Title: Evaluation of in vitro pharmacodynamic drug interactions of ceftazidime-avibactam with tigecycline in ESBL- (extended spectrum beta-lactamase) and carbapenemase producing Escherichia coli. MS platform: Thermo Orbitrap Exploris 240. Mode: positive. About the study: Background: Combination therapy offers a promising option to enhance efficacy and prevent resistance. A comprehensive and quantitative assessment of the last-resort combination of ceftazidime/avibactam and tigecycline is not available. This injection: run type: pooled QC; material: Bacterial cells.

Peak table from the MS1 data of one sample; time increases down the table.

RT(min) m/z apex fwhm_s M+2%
11.40 486.292 1.7e6 9 -
11.40 218.113 1.5e6 7 -
11.40 241.079 1.5e6 7 -
11.40 106.050 7.8e5 36 -
11.40 451.230 5.8e5 10 -
11.40 501.230 5.6e5 14 -
11.42 356.193 8.5e5 15 -
11.42 354.115 5.5e5 8 -
11.42 374.156 5.2e5 6 -
11.43 304.299 7.4e5 119 -
11.43 237.134 6.8e5 11 -
11.43 320.145 6.8e5 8 -
11.43 256.142 5.7e5 9 -
11.45 166.086 6.1e6 8 -
11.45 150.058 3.2e6 13 -
11.45 277.127 7.0e5 11 -
11.47 403.230 4.4e6 7 -
11.47 261.194 1.7e6 6 -
11.47 156.077 8.2e5 12 -
11.47 402.246 7.0e5 14 -
11.47 600.261 5.8e5 9 -
11.48 476.282 5.7e6 6 3
11.48 118.086 4.4e6 14 -
11.48 376.171 7.8e5 7 -
11.48 408.222 6.7e5 10 -
11.48 312.166 6.0e5 11 -
11.50 278.153 8.9e5 10 -
11.50 517.225 7.5e5 8 -
11.50 802.843 5.5e5 10 -
11.51 440.166 1.1e6 6 -
11.51 643.352 6.8e5 7 -
11.51 601.793 5.7e5 8 -
11.51 259.129 5.3e5 7 -
11.51 260.256 5.2e5 6 -
11.53 542.256 1.8e6 12 -
11.53 485.235 1.3e6 14 -
11.53 472.214 1.1e6 6 -
11.53 147.113 8.0e5 11 -
11.53 632.335 5.5e5 8 -
11.53 296.109 5.3e5 7 -
11.54 261.194 2.4e6 5 -
11.54 260.138 6.9e5 13 -
11.54 373.244 6.7e5 9 -
11.56 86.096 6.1e6 30 -
11.56 519.386 2.8e6 7 -
11.56 602.325 1.7e6 7 -
11.56 282.179 1.2e6 10 -
11.56 564.238 6.7e5 12 -
11.56 253.085 6.0e5 14 -
11.57 242.186 4.3e6 12 -
11.57 294.167 1.5e6 12 -
11.57 207.097 1.1e6 6 -
11.57 129.102 8.2e5 13 -
11.57 65.050 6.7e5 12 -
11.59 166.086 5.6e6 7 -
11.59 597.335 4.9e6 9 6
11.59 554.304 1.8e6 7 -
11.60 147.113 8.3e5 6 -
11.60 260.253 6.4e5 11 -
11.60 416.261 5.7e5 10 -
11.62 810.361 2.6e6 10 14
11.62 205.082 2.3e6 6 -
11.62 379.208 9.9e5 8 -
11.62 248.124 7.8e5 6 -
11.62 472.287 5.3e5 16 -
11.63 357.249 1.2e6 15 -
11.63 630.272 9.5e5 7 -
11.63 352.063 7.9e5 6 -
11.65 497.208 1.4e6 5 -
11.65 250.105 1.1e6 6 -
11.65 74.060 9.9e5 14 -
11.66 166.086 5.6e6 15 -
11.66 271.090 4.4e6 6 -
11.66 150.058 3.3e6 10 -
11.66 287.064 7.2e5 6 -
11.68 375.223 4.8e6 6 -
11.68 504.277 2.8e6 7 -
11.68 417.245 2.7e6 9 3
11.68 213.087 8.4e5 6 -
11.70 497.282 2.1e6 7 -
11.70 120.065 2.1e6 34 -
11.71 249.145 2.7e6 8 -
11.71 418.218 2.0e6 9 -
11.71 257.161 1.1e6 7 -
11.71 350.155 9.6e5 6 -
11.71 444.281 5.7e5 8 -
11.73 134.045 5.3e6 3 -
11.73 118.086 4.2e6 20 -
11.73 362.155 1.7e6 13 -
11.73 317.145 1.0e6 8 -
11.73 573.251 9.1e5 9 -
11.73 189.087 8.6e5 8 -
11.73 374.155 7.8e5 8 -
11.73 189.134 6.1e5 7 -
11.74 299.100 6.6e6 8 2
11.74 295.095 5.7e6 6 5
11.74 88.039 4.9e6 3 -
11.74 184.073 2.3e6 12 -
11.74 553.290 1.3e6 9 -
11.74 376.171 1.2e6 7 -
11.74 331.234 1.2e6 9 -
11.74 346.221 8.5e5 6 -
11.74 192.086 7.4e5 12 -
11.74 187.071 5.5e5 10 -
11.76 373.171 7.9e5 6 -
11.76 226.082 6.1e5 10 -
11.76 544.319 5.7e5 7 -
11.77 116.034 6.3e6 6 -
11.77 70.029 1.1e6 4 -
11.79 74.023 4.8e6 5 -
11.79 416.159 2.5e6 6 -
11.79 319.993 1.3e6 6 -
11.79 471.292 1.1e6 10 -
11.79 427.182 6.7e5 15 -
11.80 135.048 2.6e6 6 -
11.80 235.092 2.3e6 6 -
11.80 453.031 1.0e6 6 -
11.80 138.058 6.3e5 6 -
11.82 306.159 5.4e6 9 4
11.85 460.251 6.2e5 6 -
11.85 156.051 5.7e5 8 -
11.85 474.292 5.2e5 7 -
11.86 156.079 3.3e6 4 -
11.86 156.081 1.7e6 4 -
11.88 274.195 1.2e6 7 -
11.88 526.297 6.5e5 8 -
11.90 72.081 3.4e6 6 -
11.90 448.182 6.3e5 10 -
11.91 294.167 3.7e6 12 4
11.91 157.074 2.1e6 14 -
11.91 163.071 1.3e6 6 -
11.91 375.234 1.1e6 13 -
11.91 361.244 1.1e6 11 -
11.91 70.064 8.1e5 8 -
11.91 115.088 6.5e5 12 -
11.91 95.060 6.4e5 11 -
11.91 280.149 6.1e5 6 -
11.93 205.082 3.9e6 6 -
11.93 275.184 2.4e6 6 -
11.93 187.071 8.1e5 5 -
11.94 235.119 3.9e6 10 4
11.96 411.216 4.0e6 19 -
11.96 175.144 2.5e6 7 -
11.96 74.060 7.7e5 12 -
11.96 254.127 7.7e5 11 -
11.96 821.424 6.9e5 15 -
11.99 70.065 4.0e6 25 -
11.99 150.058 3.7e6 10 -
11.99 331.233 9.5e5 7 -
11.99 106.050 7.2e5 14 -
11.99 498.303 5.8e5 6 -
12.00 90.055 2.6e6 4 -
12.00 414.270 8.0e5 12 -
12.00 84.079 7.8e5 8 -
12.02 189.159 6.3e6 6 -
12.02 247.178 3.6e6 6 -
12.02 84.081 9.5e5 10 -
12.02 469.276 9.4e5 8 -
12.03 375.223 6.8e6 10 -
12.03 86.096 6.1e6 7 -
12.03 362.155 4.4e6 7 -
12.03 491.354 4.4e6 5 -
12.03 129.102 2.0e6 7 -
12.03 84.080 1.1e6 4 -
12.03 228.170 7.9e5 9 -
12.03 61.546 7.0e5 6 -
12.03 491.198 6.5e5 6 -
12.05 72.081 3.4e6 7 -
12.07 643.339 1.6e6 8 -
12.07 479.224 8.5e5 12 -
12.08 166.086 5.8e6 13 -
12.08 118.086 4.3e6 6 -
12.08 423.223 9.4e5 7 -
12.10 299.100 5.8e6 10 -
12.11 341.218 1.8e6 13 -
12.11 187.071 6.8e5 6 -
12.13 226.082 4.1e6 7 -
12.13 259.092 1.5e6 9 -
12.13 182.092 9.9e5 6 -
12.13 180.077 5.2e5 7 -
12.14 472.276 6.8e6 11 3
12.14 303.202 5.3e6 7 -
12.16 136.589 6.9e5 7 -
12.17 528.288 5.9e5 7 -
12.19 166.086 5.6e6 5 -
12.19 314.182 7.2e5 7 -
12.19 558.251 7.2e5 7 -
12.19 586.318 5.7e5 8 -
12.19 425.262 5.3e5 8 -
12.21 104.070 2.6e6 23 -
12.21 74.060 6.9e5 8 -
12.21 106.050 6.3e5 11 -
12.22 317.218 3.9e6 7 -
12.22 436.208 2.8e6 12 -
12.22 449.187 8.3e5 6 -
12.22 328.185 7.7e5 8 -
12.22 333.192 5.8e5 7 -
12.22 497.259 5.4e5 10 -
12.24 166.086 6.1e6 13 -
12.24 86.096 5.8e6 12 -
12.24 118.086 4.4e6 17 -
12.24 373.171 9.9e5 7 -
12.25 70.065 4.0e6 7 -
12.25 90.055 2.6e6 9 -
12.27 446.260 1.2e6 19 -
12.28 275.184 6.5e6 7 -
12.28 400.230 3.4e6 8 -
12.28 72.079 1.1e6 7 -
12.28 257.074 5.7e5 7 -
12.30 547.366 4.3e6 6 4
12.30 120.065 1.9e6 14 -
12.30 217.082 1.8e6 6 -
12.30 68.547 7.9e5 8 -
12.30 296.169 5.7e5 8 -
12.30 234.108 5.7e5 6 -
12.31 70.065 3.9e6 5 -
12.31 120.081 1.9e6 368 -
12.31 100.076 9.3e5 141 -
12.31 74.060 7.6e5 51 -
12.34 322.187 5.9e6 6 -
12.34 274.199 1.8e6 8 -
12.34 193.082 1.2e6 6 -
12.34 561.780 8.2e5 11 -
12.34 404.202 5.6e5 8 -
12.36 407.228 4.2e6 6 3
12.36 695.340 1.5e6 14 -
12.36 170.092 6.2e5 8 -
12.38 365.185 1.1e6 6 -
12.38 421.186 9.6e5 6 -
12.38 442.240 6.2e5 6 -
12.39 261.200 1.0e6 6 -
12.39 343.208 7.0e5 5 -
12.41 460.312 4.0e6 7 4
12.41 267.134 2.5e6 6 -
12.41 767.403 9.3e5 8 -
12.41 345.224 5.5e5 7 -
12.42 176.055 1.2e6 3 -
12.42 226.155 9.2e5 7 -
12.42 133.584 8.4e5 10 -
12.42 267.158 8.3e5 11 -
12.42 429.245 7.8e5 10 -
12.42 525.769 6.5e5 13 -
12.42 384.206 5.8e5 7 -
12.44 362.155 3.1e6 6 -
12.44 241.082 1.4e6 6 -
12.44 497.259 1.1e6 11 -
12.45 299.084 1.1e6 6 -
12.45 542.256 1.1e6 6 -
12.45 161.128 8.4e5 6 -
12.45 553.198 6.8e5 5 -
12.47 136.589 6.0e6 4 -
12.47 166.086 5.7e6 4 -
12.47 118.086 4.3e6 7 -
12.47 72.081 3.7e6 46 -
12.47 88.039 5.4e5 8 -
12.48 227.114 1.7e6 8 -
12.48 278.663 1.7e6 8 -
12.48 556.319 6.3e5 8 -
12.48 432.172 5.7e5 6 -
12.48 266.153 5.4e5 6 -
12.50 294.181 4.3e6 6 -
12.50 273.169 1.7e6 6 -
12.51 137.091 1.0e6 6 -
12.53 175.119 2.0e6 7 -
12.53 378.150 1.9e6 6 -
12.53 191.066 1.5e6 6 -
12.53 272.179 7.9e5 7 -
12.53 420.222 5.5e5 9 -
12.55 490.250 7.2e5 6 -
12.56 228.170 4.1e6 7 -
12.56 372.224 3.8e6 9 -
12.56 247.178 2.3e6 7 -
12.56 72.079 1.1e6 7 -
12.56 403.230 1.1e6 7 -
12.56 147.113 1.0e6 10 -
12.56 129.102 8.1e5 10 -
12.56 130.086 7.4e5 43 -
12.56 382.172 6.5e5 14 -
12.56 487.250 5.5e5 6 -
12.58 217.082 4.3e6 6 -
12.58 235.092 2.2e6 7 -
12.58 517.772 1.9e6 7 -
12.58 562.277 1.4e6 9 -
12.58 303.202 8.9e5 16 -
12.58 348.140 7.9e5 8 -
12.59 120.065 1.8e6 15 -
12.59 404.202 1.7e6 6 -
12.59 360.140 7.8e5 5 -
12.61 361.208 6.4e6 7 -
12.61 118.086 4.2e6 13 -
12.61 90.055 2.5e6 16 -
12.61 102.055 6.2e5 50 -
12.62 86.096 5.6e6 9 -
12.64 188.176 1.4e6 4 -
12.64 373.171 5.7e5 6 -
12.64 400.230 5.3e5 8 -
12.65 192.086 1.9e6 6 -
12.65 415.211 6.0e5 8 -
12.67 334.179 1.4e6 9 -
12.68 157.108 1.0e6 6 -
12.68 532.267 8.2e5 8 -
12.68 314.171 6.7e5 8 -
12.68 386.239 6.4e5 8 -
12.70 425.262 2.7e6 11 -
12.70 188.176 2.5e6 6 -
12.70 395.203 1.2e6 6 -
12.70 483.243 7.4e5 17 -
12.70 727.888 6.6e5 15 -
12.70 245.113 5.5e5 10 -
12.70 325.139 5.4e5 6 -
12.71 375.223 5.8e6 9 -
12.71 402.187 4.1e6 9 3
12.71 456.724 6.6e5 8 -
12.71 519.259 6.5e5 16 -
12.73 86.096 5.8e6 5 -
12.74 411.223 5.5e6 8 3
12.74 72.080 2.9e6 6 -
12.74 386.132 8.5e5 10 -
12.74 347.229 6.4e5 10 -
12.76 120.065 1.9e6 94 -
12.76 106.050 6.8e5 44 -
12.76 329.193 6.6e5 7 -
12.78 226.155 5.2e6 7 -
12.78 245.163 2.5e6 7 -
12.78 506.245 1.1e6 5 -
12.79 333.213 5.0e6 7 -
12.79 407.195 2.4e6 7 4
12.79 235.092 1.4e6 8 -
12.79 70.064 1.4e6 7 -
12.79 122.586 1.1e6 6 -
12.79 303.112 6.7e5 8 -
12.79 769.382 5.5e5 7 -
12.81 244.157 1.4e6 7 -
12.81 415.218 7.2e5 6 -
12.81 271.103 5.4e5 6 -
12.81 244.113 5.3e5 7 -
12.82 166.086 5.7e6 23 -
12.82 421.186 2.0e6 6 -
12.82 267.109 1.4e6 7 -
12.82 367.197 1.3e6 7 -
12.82 262.139 7.1e5 7 -
12.84 118.086 4.5e6 9 -
12.84 532.283 7.6e5 7 -
12.84 393.180 5.8e5 6 -
12.84 590.788 5.6e5 12 -
12.85 212.066 6.9e5 7 -
12.87 72.081 3.2e6 6 -
12.90 245.077 1.3e6 6 -
12.93 118.086 4.1e6 6 -
12.93 310.187 3.2e6 5 -
12.93 386.214 1.8e6 6 -
12.93 374.214 1.2e6 6 -
12.93 311.123 1.1e6 6 -
12.93 416.748 6.5e5 8 -
12.95 285.203 1.3e6 5 -
12.95 227.114 1.1e6 6 -
12.95 278.153 7.0e5 5 -
12.95 221.077 6.4e5 7 -
12.96 90.055 2.5e6 6 -
12.98 70.065 4.8e6 49 -
12.98 72.081 3.1e6 7 -
12.98 175.113 2.7e6 7 -
12.98 175.149 7.4e5 6 -
12.98 364.135 5.7e5 7 -
13.01 523.341 4.3e6 6 -
13.01 157.108 1.7e6 8 -
13.01 130.097 1.6e6 7 -
13.01 697.452 1.5e6 6 -
13.01 180.135 8.6e5 7 -
13.01 197.101 8.6e5 9 -
13.01 371.212 5.4e5 7 -
13.02 399.238 2.0e6 9 -
13.02 355.250 7.0e5 7 -
13.02 112.087 6.9e5 8 -
13.04 175.086 9.0e5 9 -
13.07 171.149 8.6e5 7 -
13.09 166.086 5.6e6 50 -
13.10 118.086 4.1e6 8 -
13.12 90.055 2.5e6 21 -
13.12 285.084 1.3e6 9 -
13.12 401.214 9.6e5 5 -
13.12 201.111 5.5e5 6 -
13.13 479.724 7.0e5 9 -
13.13 429.245 6.0e5 7 -
13.15 416.225 7.4e5 11 -
13.15 416.166 7.0e5 7 -
13.16 244.165 4.8e6 19 -
13.16 311.173 8.8e5 6 -
13.16 372.224 6.4e5 8 -
13.16 84.079 5.2e5 6 -
13.18 70.065 3.9e6 4 -
13.18 303.112 2.1e6 6 -
13.19 72.081 3.5e6 12 -
13.21 569.777 8.1e5 9 -
13.21 256.645 7.6e5 5 -
13.21 373.232 5.4e5 5 -
13.22 512.282 1.1e6 7 -
13.22 245.169 5.6e5 13 -
13.24 346.208 2.2e6 8 -
13.24 213.098 1.2e6 7 -
